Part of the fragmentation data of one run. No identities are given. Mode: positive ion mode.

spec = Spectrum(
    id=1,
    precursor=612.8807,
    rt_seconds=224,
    peak_list={89.0586: 69, 133.0852: 100, 177.1123: 55, 210.1173: 17, 221.1380: 26, 232.1282: 13, 243.1510: 22, 265.1592: 13, 611.3294: 57, 612.8761: 15}
)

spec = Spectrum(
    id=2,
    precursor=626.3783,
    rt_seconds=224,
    peak_list={89.0586: 27, 133.0848: 42, 177.1115: 38, 221.1386: 22, 615.3582: 11, 615.8605: 11, 623.0307: 100, 623.8724: 25, 624.0359: 35, 624.3727: 18}
)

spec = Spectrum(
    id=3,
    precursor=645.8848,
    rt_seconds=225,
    peak_list={89.0591: 56, 133.0847: 45, 177.1107: 30, 634.8936: 23, 637.3763: 34, 637.8777: 34, 638.3777: 12, 643.4131: 23, 643.9106: 21, 645.8875: 100}
)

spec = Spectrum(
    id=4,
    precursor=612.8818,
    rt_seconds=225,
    peak_list={89.0588: 100, 103.0375: 36, 133.0846: 96, 166.0854: 22, 175.0975: 26, 177.1109: 80, 221.1373: 60, 468.2494: 24, 593.3403: 23, 611.3334: 60}
)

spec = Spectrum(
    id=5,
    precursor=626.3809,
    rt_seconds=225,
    peak_list={89.0584: 38, 133.0849: 54, 155.0982: 11, 177.1107: 26, 199.1236: 12, 221.1387: 17, 243.1488: 14, 265.1646: 10, 623.0327: 100, 624.0342: 24}
)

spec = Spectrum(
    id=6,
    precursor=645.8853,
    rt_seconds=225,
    peak_list={89.0584: 74, 133.0846: 66, 144.0770: 25, 177.1110: 33, 221.1403: 24, 634.8935: 20, 637.3718: 37, 637.8822: 30, 643.4050: 29, 645.8881: 100}
)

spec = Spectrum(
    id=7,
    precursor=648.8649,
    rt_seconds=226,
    peak_list={89.0585: 38, 133.0853: 37, 166.0905: 13, 177.1117: 16, 637.3760: 18, 637.8757: 16, 645.8825: 68, 646.3837: 30, 646.8935: 20, 648.8673: 100}
)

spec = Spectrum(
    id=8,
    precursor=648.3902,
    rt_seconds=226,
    peak_list={89.0588: 87, 133.0855: 100, 177.1105: 90, 199.1250: 27, 221.1378: 50, 243.1528: 19, 637.3741: 37, 645.8853: 78, 646.3856: 81, 646.8862: 23}
)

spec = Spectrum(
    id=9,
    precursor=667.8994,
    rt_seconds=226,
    peak_list={89.0590: 43, 133.0858: 46, 177.1110: 35, 656.9043: 32, 657.4102: 18, 659.3849: 24, 659.8896: 19, 665.4214: 29, 665.9325: 22, 667.9021: 100}
)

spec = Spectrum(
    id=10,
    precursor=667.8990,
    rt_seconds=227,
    peak_list={89.0580: 42, 133.0843: 45, 177.1097: 31, 656.9119: 13, 657.4061: 14, 659.3860: 16, 659.8851: 18, 665.4261: 28, 665.9235: 20, 667.8967: 100}
)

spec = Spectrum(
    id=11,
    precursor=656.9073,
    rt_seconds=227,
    peak_list={89.0585: 49, 131.0701: 14, 133.0851: 100, 177.1113: 34, 188.1036: 15, 221.1351: 19, 243.1539: 10, 254.1447: 21, 655.3447: 29, 656.9090: 28}
)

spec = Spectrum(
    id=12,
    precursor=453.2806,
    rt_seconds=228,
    peak_list={80.0541: 20, 89.0584: 100, 102.0666: 23, 133.0850: 69, 155.0989: 28, 166.0886: 21, 177.1116: 45, 188.1034: 29, 199.1247: 19, 210.1152: 21}
)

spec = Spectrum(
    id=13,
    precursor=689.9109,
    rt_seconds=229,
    peak_list={89.0582: 50, 133.0856: 100, 177.1117: 36, 232.1307: 18, 678.9207: 28, 681.4006: 21, 681.9095: 38, 687.4308: 38, 687.9484: 29, 689.9137: 92}
)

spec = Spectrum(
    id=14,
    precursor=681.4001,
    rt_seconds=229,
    peak_list={87.0428: 20, 89.0581: 78, 133.0852: 100, 144.0749: 20, 177.1101: 28, 221.1389: 17, 243.1486: 15, 678.3792: 16, 678.9175: 17, 679.4122: 20}
)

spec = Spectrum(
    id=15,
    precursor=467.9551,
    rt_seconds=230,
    peak_list={89.0583: 100, 124.0812: 30, 133.0846: 98, 155.1004: 21, 166.0903: 20, 177.1119: 41, 188.1048: 15, 199.1259: 26, 215.1279: 63, 221.1392: 25}
)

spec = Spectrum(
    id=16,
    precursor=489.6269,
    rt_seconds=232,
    peak_list={89.0587: 90, 102.0669: 31, 133.0850: 100, 144.0751: 46, 155.0978: 23, 166.0901: 19, 177.1104: 75, 188.1042: 42, 199.1251: 32, 232.1321: 22}
)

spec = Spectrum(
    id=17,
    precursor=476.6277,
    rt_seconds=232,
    peak_list={80.0534: 22, 89.0584: 66, 102.0668: 15, 124.0804: 21, 133.0849: 100, 146.0924: 22, 155.0983: 32, 168.1065: 9, 177.1120: 59, 221.1353: 15}
)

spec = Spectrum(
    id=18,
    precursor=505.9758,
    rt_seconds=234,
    peak_list={89.0586: 66, 102.0667: 21, 124.0802: 16, 131.0692: 10, 133.0849: 100, 146.0932: 17, 155.0979: 15, 177.1116: 49, 221.1353: 17, 265.1680: 10}
)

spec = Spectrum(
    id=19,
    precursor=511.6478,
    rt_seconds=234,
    peak_list={89.0586: 75, 102.0663: 25, 124.0793: 23, 133.0854: 96, 144.0773: 21, 177.1132: 54, 210.1174: 22, 215.1279: 100, 221.1366: 26, 232.1277: 18}
)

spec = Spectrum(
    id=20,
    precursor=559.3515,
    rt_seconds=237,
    peak_list={89.0588: 16, 133.0849: 20, 215.1274: 100, 216.1310: 11, 259.1540: 14, 303.1761: 11, 523.3105: 19, 541.3231: 15, 557.3062: 18, 559.3510: 16}
)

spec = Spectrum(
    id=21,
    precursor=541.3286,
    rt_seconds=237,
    peak_list={89.0583: 60, 133.0851: 72, 155.0981: 24, 177.1109: 62, 188.1001: 21, 199.1236: 18, 215.1272: 100, 221.1376: 32, 259.1523: 24, 523.3079: 44}
)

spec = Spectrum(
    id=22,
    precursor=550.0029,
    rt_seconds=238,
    peak_list={80.0537: 21, 89.0593: 98, 102.0672: 19, 124.0802: 18, 133.0855: 100, 155.0987: 24, 177.1118: 58, 199.1250: 27, 221.1369: 32, 243.1503: 21}
)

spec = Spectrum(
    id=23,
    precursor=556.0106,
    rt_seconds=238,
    peak_list={80.0519: 26, 89.0584: 33, 102.0681: 31, 133.0855: 90, 166.0889: 23, 177.1120: 68, 215.1271: 100, 221.1390: 40, 259.1507: 27, 523.3134: 19}
)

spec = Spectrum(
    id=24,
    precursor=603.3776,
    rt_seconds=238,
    peak_list={89.0591: 9, 133.0853: 10, 197.1171: 10, 215.1264: 100, 259.1538: 18, 303.1788: 15, 347.2075: 9, 567.3361: 15, 585.3482: 14, 603.3788: 20}
)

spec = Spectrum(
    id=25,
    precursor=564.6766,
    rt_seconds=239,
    peak_list={89.0582: 90, 102.0672: 15, 124.0791: 15, 133.0853: 100, 155.0974: 20, 168.1083: 17, 177.1119: 56, 188.1036: 18, 199.1291: 19, 221.1387: 27}
)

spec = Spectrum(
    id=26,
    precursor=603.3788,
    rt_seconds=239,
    peak_list={89.0582: 6, 133.0841: 8, 177.1107: 6, 215.1269: 100, 216.1291: 9, 259.1533: 11, 303.1805: 14, 567.3321: 8, 585.3451: 11, 603.3768: 18}
)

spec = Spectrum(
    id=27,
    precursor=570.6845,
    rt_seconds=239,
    peak_list={89.0580: 87, 133.0850: 100, 146.0939: 21, 155.0956: 14, 177.1111: 52, 199.1252: 15, 215.1283: 20, 221.1419: 16, 265.1635: 21, 349.1810: 12}
)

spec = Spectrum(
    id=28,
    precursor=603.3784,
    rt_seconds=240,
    peak_list={89.0585: 18, 133.0854: 23, 215.1273: 100, 259.1537: 16, 303.1812: 13, 567.3386: 12, 585.3500: 20, 601.3432: 19, 601.6657: 15, 603.3799: 30}
)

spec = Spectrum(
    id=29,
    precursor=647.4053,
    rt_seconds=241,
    peak_list={89.0573: 5, 133.0844: 11, 215.1277: 100, 216.1290: 7, 259.1541: 15, 303.1804: 11, 347.2099: 6, 629.3696: 7, 644.0096: 4, 647.4042: 17}
)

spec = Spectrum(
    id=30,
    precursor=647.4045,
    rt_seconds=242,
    peak_list={89.0584: 8, 197.1151: 7, 215.1279: 100, 216.1306: 14, 259.1506: 22, 303.1787: 10, 391.2237: 7, 611.3632: 9, 629.3760: 18, 647.4030: 21}
)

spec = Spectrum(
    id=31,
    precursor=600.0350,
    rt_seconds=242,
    peak_list={89.0588: 60, 102.0680: 32, 133.0851: 100, 155.0990: 24, 168.1041: 34, 177.1096: 50, 199.1250: 38, 215.1281: 35, 221.1391: 32, 598.0223: 19}
)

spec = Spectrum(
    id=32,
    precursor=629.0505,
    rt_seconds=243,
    peak_list={80.0533: 18, 89.0576: 63, 133.0841: 100, 177.1123: 59, 190.1134: 15, 199.1247: 21, 210.1176: 22, 215.1272: 60, 221.1375: 34, 243.1482: 14}
)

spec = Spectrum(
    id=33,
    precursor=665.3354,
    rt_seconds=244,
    peak_list={87.0411: 19, 105.0693: 10, 131.0730: 13, 133.0864: 25, 542.3204: 13, 662.3843: 15, 662.8704: 13, 663.2306: 11, 663.3477: 13, 665.3358: 100}
)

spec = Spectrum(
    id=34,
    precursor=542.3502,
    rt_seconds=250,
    peak_list={80.0553: 19, 87.0424: 18, 89.0598: 60, 102.0664: 14, 133.0854: 38, 155.1002: 15, 177.1123: 47, 199.1312: 100, 507.3154: 15, 542.3547: 48}
)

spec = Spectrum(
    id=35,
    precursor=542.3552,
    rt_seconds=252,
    peak_list={89.0582: 25, 109.0999: 8, 199.1306: 100, 200.1364: 16, 221.1346: 8, 243.1685: 11, 421.1067: 9, 507.3310: 24, 508.3255: 8, 542.3588: 21}
)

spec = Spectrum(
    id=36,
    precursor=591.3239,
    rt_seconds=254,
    peak_list={89.0585: 10, 133.0857: 11, 177.1123: 6, 199.1308: 16, 299.1373: 16, 300.1421: 7, 466.2346: 26, 467.2343: 8, 589.3094: 13, 591.3282: 100}
)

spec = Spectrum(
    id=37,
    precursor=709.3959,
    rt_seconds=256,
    peak_list={229.1452: 4, 275.1733: 6, 311.1251: 5, 507.2759: 5, 613.2951: 6, 621.6956: 4, 627.4015: 5, 705.9014: 7, 706.4456: 13, 709.3973: 100}
)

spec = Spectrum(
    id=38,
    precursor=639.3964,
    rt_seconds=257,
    peak_list={89.0590: 21, 113.0594: 28, 133.0857: 31, 148.1201: 15, 199.1300: 100, 225.1458: 15, 243.1581: 20, 423.2171: 18, 636.3590: 95, 637.3742: 47}
)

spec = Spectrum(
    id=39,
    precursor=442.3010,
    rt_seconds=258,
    peak_list={89.0591: 7, 115.0762: 6, 133.0841: 8, 143.1055: 100, 144.1107: 15, 173.0766: 5, 425.2716: 28, 426.2923: 6, 427.2828: 6, 442.3004: 23}
)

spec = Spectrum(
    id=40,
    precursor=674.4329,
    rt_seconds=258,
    peak_list={89.0580: 16, 133.0878: 26, 199.1331: 100, 200.1357: 22, 287.1913: 12, 324.1217: 14, 355.1674: 12, 361.7318: 12, 639.4037: 21, 674.4257: 98}
)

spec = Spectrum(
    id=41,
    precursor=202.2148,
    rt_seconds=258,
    peak_list={85.0993: 9, 107.0484: 8, 129.0702: 7, 167.1428: 6, 168.8684: 7, 184.1655: 6, 184.2016: 10, 185.2033: 8, 202.2141: 100}
)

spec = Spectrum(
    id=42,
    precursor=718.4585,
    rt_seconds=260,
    peak_list={87.0417: 19, 133.0829: 20, 177.1116: 20, 199.1304: 100, 221.1373: 23, 272.8372: 17, 401.1254: 16, 715.2209: 17, 716.4211: 18, 718.4662: 68}
)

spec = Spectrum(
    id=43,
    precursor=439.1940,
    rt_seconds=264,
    peak_list={89.0637: 6, 120.0902: 6, 200.1023: 7, 222.0698: 6, 319.1529: 7, 379.1712: 20, 380.1801: 8, 437.1664: 19, 437.2408: 8, 439.1892: 100}
)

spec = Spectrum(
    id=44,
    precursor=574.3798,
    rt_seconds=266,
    peak_list={133.0880: 7, 143.1060: 100, 144.1079: 9, 146.0891: 8, 177.1087: 7, 221.1369: 8, 265.1649: 5, 463.2570: 5, 557.3538: 22, 574.3839: 53}
)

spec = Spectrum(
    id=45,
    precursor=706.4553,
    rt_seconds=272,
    peak_list={87.0427: 11, 143.1051: 94, 324.2684: 13, 379.1665: 10, 407.1895: 10, 645.2467: 10, 703.2039: 17, 704.4089: 18, 704.8868: 13, 706.4646: 100}
)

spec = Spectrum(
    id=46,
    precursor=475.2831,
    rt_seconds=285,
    peak_list={121.0077: 15, 123.1189: 13, 137.1320: 20, 237.0789: 16, 283.1223: 12, 340.1811: 23, 343.9460: 13, 429.2655: 13, 473.2679: 16, 475.2886: 100}
)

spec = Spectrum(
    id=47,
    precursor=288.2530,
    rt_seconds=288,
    peak_list={120.0633: 11, 170.0615: 7, 176.9877: 5, 203.1134: 7, 211.1370: 6, 217.1964: 5, 242.2524: 6, 243.2487: 6, 270.2434: 8, 288.2497: 100}
)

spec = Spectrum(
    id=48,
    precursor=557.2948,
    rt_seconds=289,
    peak_list={89.0600: 9, 102.0666: 10, 117.0898: 17, 131.0738: 10, 133.0842: 12, 175.1322: 6, 261.1577: 8, 541.3940: 10, 555.2340: 9, 557.2957: 100}
)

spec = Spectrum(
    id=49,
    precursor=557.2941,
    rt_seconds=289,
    peak_list={117.0880: 6, 155.0972: 5, 177.1149: 6, 215.1273: 5, 361.2635: 6, 367.1472: 5, 526.1831: 5, 555.2827: 5, 555.6412: 5, 557.2939: 100}
)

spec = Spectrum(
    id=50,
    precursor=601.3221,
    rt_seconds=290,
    peak_list={89.0653: 8, 143.9272: 12, 183.0838: 9, 236.9795: 9, 287.1527: 9, 465.7908: 13, 485.2390: 8, 558.0469: 9, 599.2679: 40, 601.3170: 100}
)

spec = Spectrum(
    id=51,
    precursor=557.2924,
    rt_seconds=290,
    peak_list={87.0460: 7, 131.0708: 8, 185.1268: 6, 212.0918: 8, 222.9153: 7, 233.0997: 6, 285.2724: 6, 541.3987: 9, 555.2382: 21, 557.2952: 100}
)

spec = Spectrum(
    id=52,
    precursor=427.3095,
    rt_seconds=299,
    peak_list={171.1371: 100, 172.1411: 9, 409.2787: 16, 410.2816: 4}
)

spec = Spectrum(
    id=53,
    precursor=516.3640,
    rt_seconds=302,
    peak_list={133.0854: 4, 171.1372: 100, 172.1408: 11, 497.3320: 19, 498.3353: 4, 514.3583: 23}
)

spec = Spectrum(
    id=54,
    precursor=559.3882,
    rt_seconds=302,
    peak_list={89.0581: 4, 133.0849: 6, 171.1374: 100, 172.1404: 11, 541.3588: 26, 542.3619: 7, 559.3885: 17}
)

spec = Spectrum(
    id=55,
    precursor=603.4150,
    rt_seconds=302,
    peak_list={89.0584: 8, 133.0859: 8, 171.1375: 100, 172.1411: 11, 585.3849: 14, 586.3900: 4, 603.4135: 12}
)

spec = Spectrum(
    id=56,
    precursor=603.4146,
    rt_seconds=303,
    peak_list={89.0585: 5, 133.0846: 6, 171.1373: 100, 172.1412: 10, 585.3843: 20, 586.3854: 6, 603.4139: 20}
)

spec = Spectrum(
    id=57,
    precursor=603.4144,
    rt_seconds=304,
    peak_list={89.0583: 4, 133.0849: 6, 171.1373: 100, 172.1406: 10, 585.3846: 21, 586.3885: 6, 603.4140: 21}
)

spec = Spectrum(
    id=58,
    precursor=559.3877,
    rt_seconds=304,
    peak_list={89.0586: 6, 133.0851: 5, 171.1373: 100, 172.1403: 11, 541.3582: 16, 542.3635: 5, 559.3871: 10}
)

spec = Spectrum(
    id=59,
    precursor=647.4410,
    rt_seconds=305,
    peak_list={89.0588: 7, 133.0847: 6, 171.1374: 100, 172.1405: 13, 629.4113: 19, 630.4122: 7, 647.4410: 27}
)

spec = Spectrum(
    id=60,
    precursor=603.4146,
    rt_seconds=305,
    peak_list={89.0585: 8, 133.0853: 7, 171.1374: 100, 172.1407: 9, 585.3845: 13, 586.3884: 4, 603.4153: 15}
)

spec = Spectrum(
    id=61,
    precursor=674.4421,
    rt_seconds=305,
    peak_list={89.0592: 7, 133.0847: 10, 171.1375: 100, 172.1410: 11, 177.1130: 4, 674.4443: 4}
)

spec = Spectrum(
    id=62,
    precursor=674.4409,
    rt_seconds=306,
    peak_list={89.0582: 8, 133.0852: 6, 171.1375: 100, 172.1404: 10, 177.1112: 4}
)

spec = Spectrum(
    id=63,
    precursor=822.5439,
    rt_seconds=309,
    peak_list={89.0588: 12, 133.0844: 11, 171.1373: 91, 172.1405: 10, 805.5173: 6, 806.5161: 4, 822.5460: 100}
)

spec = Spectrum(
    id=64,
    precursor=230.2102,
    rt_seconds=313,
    peak_list={184.2034: 16, 189.0526: 6, 202.2183: 48, 203.2216: 7, 212.2041: 10, 212.2346: 4, 230.2086: 100}
)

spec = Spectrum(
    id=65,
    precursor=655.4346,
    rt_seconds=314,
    peak_list={325.2430: 27, 326.2577: 15, 343.1290: 53, 353.2433: 29, 357.1481: 25, 371.2585: 100, 372.2549: 23, 389.2630: 41, 653.2798: 22, 655.4360: 25}
)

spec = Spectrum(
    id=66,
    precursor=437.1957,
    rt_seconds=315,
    peak_list={79.0178: 9, 138.1346: 8, 175.1164: 9, 209.0186: 10, 240.0805: 9, 409.1619: 9, 412.1178: 10, 414.1577: 9, 435.1930: 11, 437.1964: 100}
)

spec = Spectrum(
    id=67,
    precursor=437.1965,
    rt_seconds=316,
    peak_list={93.0681: 9, 243.1187: 11, 295.0175: 9, 351.1271: 10, 357.1485: 14, 411.9543: 9, 412.1193: 20, 423.1664: 11, 430.1354: 12, 437.1908: 100}
)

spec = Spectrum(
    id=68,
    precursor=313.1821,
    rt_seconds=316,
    peak_list={91.0555: 33, 129.0677: 33, 144.0926: 33, 159.0111: 53, 171.0079: 100, 257.1221: 28, 257.2051: 34, 279.2390: 27, 281.1123: 28, 311.1943: 29}
)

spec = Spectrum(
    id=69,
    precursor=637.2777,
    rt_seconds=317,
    peak_list={131.0893: 16, 183.1135: 17, 307.1740: 16, 337.1762: 18, 399.1991: 18, 545.3443: 15, 557.2968: 18, 577.2614: 29, 579.2777: 28, 637.2820: 100}
)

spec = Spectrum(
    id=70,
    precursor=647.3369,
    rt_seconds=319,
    peak_list={89.0603: 32, 147.1134: 16, 331.1961: 17, 335.1667: 100, 336.1719: 14, 353.1784: 18, 603.2762: 22, 644.0118: 21, 645.3591: 15, 645.4250: 37}
)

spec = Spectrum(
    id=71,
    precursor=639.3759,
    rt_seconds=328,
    peak_list={91.0547: 28, 199.1475: 54, 269.2151: 30, 313.1839: 54, 327.1953: 63, 331.1910: 100, 345.2091: 89, 459.2400: 28, 519.2566: 44, 581.2489: 32}
)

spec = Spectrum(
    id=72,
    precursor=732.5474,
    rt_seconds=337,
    peak_list={131.0742: 52, 175.1385: 29, 201.1267: 24, 297.1797: 23, 397.2552: 25, 553.3264: 25, 729.3805: 27, 729.4145: 23, 730.4557: 26, 732.5522: 100}
)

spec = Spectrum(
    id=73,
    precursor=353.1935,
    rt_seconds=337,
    peak_list={103.0529: 5, 114.0799: 5, 185.0265: 9, 201.1793: 4, 266.8365: 5, 293.1700: 13, 313.1821: 7, 331.1915: 15, 351.2063: 6, 353.1934: 100}
)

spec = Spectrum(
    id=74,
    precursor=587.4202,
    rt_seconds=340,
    peak_list={89.0587: 5, 133.0858: 4, 199.1687: 100, 200.1723: 11, 569.3898: 12, 587.4197: 10}
)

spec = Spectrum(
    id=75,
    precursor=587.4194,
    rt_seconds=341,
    peak_list={89.0582: 4, 133.0849: 6, 199.1686: 100, 200.1723: 12, 569.3894: 21, 570.3925: 6, 587.4199: 18}
)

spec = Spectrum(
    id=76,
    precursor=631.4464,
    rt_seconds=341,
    peak_list={89.0587: 6, 133.0853: 6, 199.1686: 100, 200.1727: 13, 613.4183: 13, 631.4464: 17}
)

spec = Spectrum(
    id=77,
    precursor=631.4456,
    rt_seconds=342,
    peak_list={89.0586: 6, 133.0856: 6, 199.1688: 100, 200.1725: 12, 613.4158: 17, 614.4210: 5, 631.4445: 22}
)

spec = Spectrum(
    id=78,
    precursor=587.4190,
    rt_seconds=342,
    peak_list={89.0585: 5, 199.1687: 100, 200.1716: 13, 569.3903: 14, 570.3939: 5, 587.4189: 13}
)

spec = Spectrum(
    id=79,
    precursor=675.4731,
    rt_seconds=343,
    peak_list={89.0582: 6, 133.0849: 5, 199.1687: 100, 200.1715: 11, 657.4403: 8, 675.4730: 14}
)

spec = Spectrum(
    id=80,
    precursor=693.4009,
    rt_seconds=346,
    peak_list={127.1528: 5, 147.0800: 4, 349.1808: 11, 350.1828: 6, 364.2007: 8, 371.1640: 15, 690.4044: 5, 690.4513: 6, 691.4608: 9, 693.4047: 100}
)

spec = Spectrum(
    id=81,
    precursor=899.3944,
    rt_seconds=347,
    peak_list={335.2393: 13, 337.2214: 13, 537.2684: 12, 659.2968: 16, 717.3448: 13, 727.4288: 12, 779.3541: 16, 839.3672: 31, 897.4173: 69, 899.3973: 100}
)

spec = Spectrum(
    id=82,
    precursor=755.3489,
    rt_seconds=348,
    peak_list={87.0406: 10, 133.0980: 10, 515.2675: 16, 635.3000: 12, 693.3428: 20, 695.3303: 24, 696.3308: 11, 751.4188: 12, 753.3693: 58, 755.3498: 100}
)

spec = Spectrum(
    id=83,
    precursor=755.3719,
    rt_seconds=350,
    peak_list={145.0994: 13, 185.1309: 16, 253.1899: 12, 313.2124: 12, 635.3084: 14, 693.3459: 27, 694.3519: 13, 695.3292: 36, 753.3688: 100, 753.4950: 18}
)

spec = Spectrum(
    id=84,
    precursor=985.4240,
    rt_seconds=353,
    peak_list={115.0515: 28, 180.0867: 24, 421.2735: 27, 805.3911: 28, 865.3842: 46, 865.4323: 28, 923.4059: 28, 925.4062: 40, 981.4641: 31, 983.4521: 100}
)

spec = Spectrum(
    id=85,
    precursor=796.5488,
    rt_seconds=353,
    peak_list={145.0974: 11, 215.1251: 9, 625.3541: 8, 688.1485: 7, 694.4720: 7, 755.3423: 7, 793.4637: 7, 793.5095: 8, 794.4714: 7, 796.5511: 100}
)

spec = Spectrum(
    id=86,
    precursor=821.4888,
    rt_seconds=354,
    peak_list={133.0857: 10, 150.1345: 7, 171.1356: 10, 172.1402: 12, 197.1257: 12, 215.1171: 10, 817.5537: 9, 818.4730: 11, 818.5437: 11, 821.4908: 100}
)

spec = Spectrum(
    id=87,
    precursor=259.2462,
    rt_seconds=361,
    peak_list={212.2399: 7, 230.2474: 100, 231.2498: 17, 240.2301: 53, 241.2366: 9, 259.2443: 29}
)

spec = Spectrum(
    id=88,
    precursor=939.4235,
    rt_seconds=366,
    peak_list={133.0908: 12, 213.1237: 16, 599.1213: 83, 600.1168: 34, 759.3519: 15, 819.3722: 13, 879.3898: 43, 937.4846: 12, 937.6059: 17, 939.4166: 100}
)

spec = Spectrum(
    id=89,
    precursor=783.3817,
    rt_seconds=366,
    peak_list={171.1375: 18, 543.2943: 17, 723.3493: 11, 723.3867: 13, 779.3903: 20, 779.5099: 16, 780.3889: 16, 781.4005: 47, 781.5123: 18, 783.3812: 100}
)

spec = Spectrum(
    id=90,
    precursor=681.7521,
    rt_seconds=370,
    peak_list={89.0582: 71, 133.0851: 100, 171.1367: 20, 177.1114: 62, 221.1407: 24, 297.2429: 20, 451.2324: 19, 679.4266: 22, 680.1012: 35, 681.7468: 57}
)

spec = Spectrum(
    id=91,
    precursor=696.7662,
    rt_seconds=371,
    peak_list={89.0589: 83, 133.0847: 100, 177.1109: 43, 407.2002: 29, 457.2606: 25, 637.3184: 85, 638.3314: 29, 694.7730: 49, 695.1083: 66, 696.7593: 78}
)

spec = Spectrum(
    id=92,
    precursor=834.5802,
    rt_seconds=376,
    peak_list={89.0586: 8, 133.0846: 9, 177.1104: 4, 227.2002: 100, 228.2033: 13, 834.5808: 41}
)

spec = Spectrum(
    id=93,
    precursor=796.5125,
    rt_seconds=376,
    peak_list={89.0585: 2, 133.0851: 3, 227.2008: 2, 228.2035: 2, 595.3314: 3, 792.5582: 2, 793.4780: 7, 793.9761: 7, 794.4811: 4, 796.5135: 100}
)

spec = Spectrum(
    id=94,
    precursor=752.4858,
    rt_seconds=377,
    peak_list={89.0584: 2, 133.0853: 3, 177.1106: 2, 227.2008: 3, 228.2034: 2, 551.3016: 3, 749.4510: 5, 749.9524: 4, 750.4572: 2, 752.4867: 100}
)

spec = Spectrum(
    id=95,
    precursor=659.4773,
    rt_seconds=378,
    peak_list={89.0585: 6, 133.0852: 8, 227.2002: 100, 228.2036: 14, 641.4471: 11, 659.4781: 17}
)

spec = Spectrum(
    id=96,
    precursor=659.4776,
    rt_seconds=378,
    peak_list={89.0587: 6, 133.0851: 6, 227.2001: 100, 228.2032: 15, 641.4474: 8, 659.4774: 14}
)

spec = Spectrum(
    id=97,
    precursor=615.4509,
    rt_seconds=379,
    peak_list={89.0585: 5, 133.0853: 6, 227.2002: 100, 228.2034: 15, 597.4221: 12, 615.4504: 12}
)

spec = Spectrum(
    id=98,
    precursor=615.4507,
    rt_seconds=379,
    peak_list={89.0586: 6, 133.0852: 7, 227.2001: 100, 228.2034: 16, 597.4205: 16, 598.4244: 6, 615.4510: 18}
)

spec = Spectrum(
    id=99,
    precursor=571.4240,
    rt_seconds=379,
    peak_list={133.0848: 4, 227.2000: 100, 228.2033: 16, 553.3943: 13, 554.3994: 4, 571.4243: 9}
)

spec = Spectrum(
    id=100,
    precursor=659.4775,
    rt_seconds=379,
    peak_list={89.0585: 5, 133.0845: 6, 227.1999: 100, 228.2029: 18, 641.4474: 8, 659.4774: 14}
)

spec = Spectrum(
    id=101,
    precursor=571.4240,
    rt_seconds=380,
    peak_list={89.0587: 5, 133.0851: 4, 227.1999: 100, 228.2035: 17, 553.3948: 13, 554.3977: 5, 571.4240: 8}
)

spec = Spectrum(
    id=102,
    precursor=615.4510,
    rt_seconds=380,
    peak_list={89.0586: 5, 133.0852: 5, 227.2000: 100, 228.2032: 16, 597.4207: 12, 615.4506: 12}
)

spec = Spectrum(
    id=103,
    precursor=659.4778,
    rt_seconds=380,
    peak_list={89.0585: 5, 133.0856: 6, 227.2001: 100, 228.2036: 15, 641.4477: 9, 659.4772: 13}
)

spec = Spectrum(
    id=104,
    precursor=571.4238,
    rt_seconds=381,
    peak_list={227.2000: 100, 228.2031: 14, 553.3953: 13, 554.3988: 5, 571.4250: 9}
)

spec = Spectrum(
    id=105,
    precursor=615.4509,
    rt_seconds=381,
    peak_list={89.0591: 5, 133.0851: 6, 227.2002: 100, 228.2033: 17, 597.4211: 12, 598.4247: 4, 615.4512: 12}
)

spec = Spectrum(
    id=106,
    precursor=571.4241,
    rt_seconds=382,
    peak_list={227.2002: 100, 228.2035: 15, 553.3958: 13, 571.4245: 7}
)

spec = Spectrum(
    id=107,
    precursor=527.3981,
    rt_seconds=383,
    peak_list={227.2001: 100, 228.2036: 17, 509.3687: 14, 510.3717: 4, 527.3973: 4}
)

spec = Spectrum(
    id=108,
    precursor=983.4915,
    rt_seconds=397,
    peak_list={623.3651: 10, 683.3841: 8, 741.4142: 9, 803.4103: 11, 921.4898: 12, 923.4623: 22, 979.4850: 18, 981.5070: 64, 981.6224: 21, 983.4890: 100}
)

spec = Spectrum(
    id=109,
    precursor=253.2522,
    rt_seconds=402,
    peak_list={81.0689: 33, 109.1001: 15, 121.0267: 9, 123.1194: 32, 141.1263: 63, 158.1637: 10, 179.1828: 11, 212.8876: 13, 235.2431: 22, 253.2542: 100}
)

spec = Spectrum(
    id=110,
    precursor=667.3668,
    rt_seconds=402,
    peak_list={133.0856: 15, 227.1989: 14, 325.2722: 22, 367.2589: 13, 487.3091: 20, 547.3222: 16, 607.3451: 31, 664.4329: 12, 665.3866: 23, 667.3676: 100}
)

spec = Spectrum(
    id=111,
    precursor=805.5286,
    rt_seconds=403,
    peak_list={133.0882: 5, 177.1083: 4, 199.1507: 3, 309.2602: 4, 326.2781: 3, 751.3918: 5, 802.4894: 4, 803.5118: 6, 804.0074: 4, 805.5275: 100}
)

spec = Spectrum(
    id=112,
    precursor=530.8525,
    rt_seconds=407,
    peak_list={89.0586: 13, 133.0835: 17, 177.1137: 9, 255.2308: 100, 256.2304: 10, 315.2138: 6, 522.3363: 6, 522.8403: 8, 529.3406: 12, 530.8497: 14}
)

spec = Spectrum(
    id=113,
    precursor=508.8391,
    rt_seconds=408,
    peak_list={89.0595: 13, 133.0855: 11, 177.1107: 5, 227.2018: 13, 255.2315: 100, 256.2367: 15, 395.2260: 6, 501.3263: 6, 506.3204: 6, 507.2900: 17}
)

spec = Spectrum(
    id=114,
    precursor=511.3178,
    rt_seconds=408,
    peak_list={133.0846: 8, 227.1989: 11, 255.2310: 99, 256.2340: 17, 500.8350: 5, 511.3166: 100}
)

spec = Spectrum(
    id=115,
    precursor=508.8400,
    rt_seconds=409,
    peak_list={89.0589: 12, 133.0853: 10, 177.1129: 5, 227.2010: 18, 255.2314: 100, 256.2357: 21, 507.2947: 12}
)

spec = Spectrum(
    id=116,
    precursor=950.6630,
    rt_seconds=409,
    peak_list={89.0578: 6, 133.0835: 6, 177.1130: 5, 255.2313: 100, 256.2338: 15, 950.6608: 54}
)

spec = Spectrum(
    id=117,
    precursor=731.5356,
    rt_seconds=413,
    peak_list={89.0589: 5, 133.0845: 7, 255.2315: 100, 256.2349: 17, 713.5052: 10, 714.5082: 4, 731.5354: 29}
)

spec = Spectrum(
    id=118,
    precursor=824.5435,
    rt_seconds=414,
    peak_list={255.2323: 3, 256.2357: 3, 595.3281: 2, 820.5943: 2, 821.5852: 1, 824.5450: 100}
)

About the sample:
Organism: Homo sapiens
Instrument: maXis impact HD
Study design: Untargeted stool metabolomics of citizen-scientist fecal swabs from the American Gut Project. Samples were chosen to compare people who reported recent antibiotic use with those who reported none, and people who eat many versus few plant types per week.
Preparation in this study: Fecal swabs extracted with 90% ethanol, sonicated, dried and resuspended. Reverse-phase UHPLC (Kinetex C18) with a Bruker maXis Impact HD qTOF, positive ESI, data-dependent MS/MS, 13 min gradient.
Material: stool (fecal swab)
Extract: 90% ethanol-water
Method: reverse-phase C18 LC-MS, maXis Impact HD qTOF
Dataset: American Gut Phase 1 - Metabolomics
Accession: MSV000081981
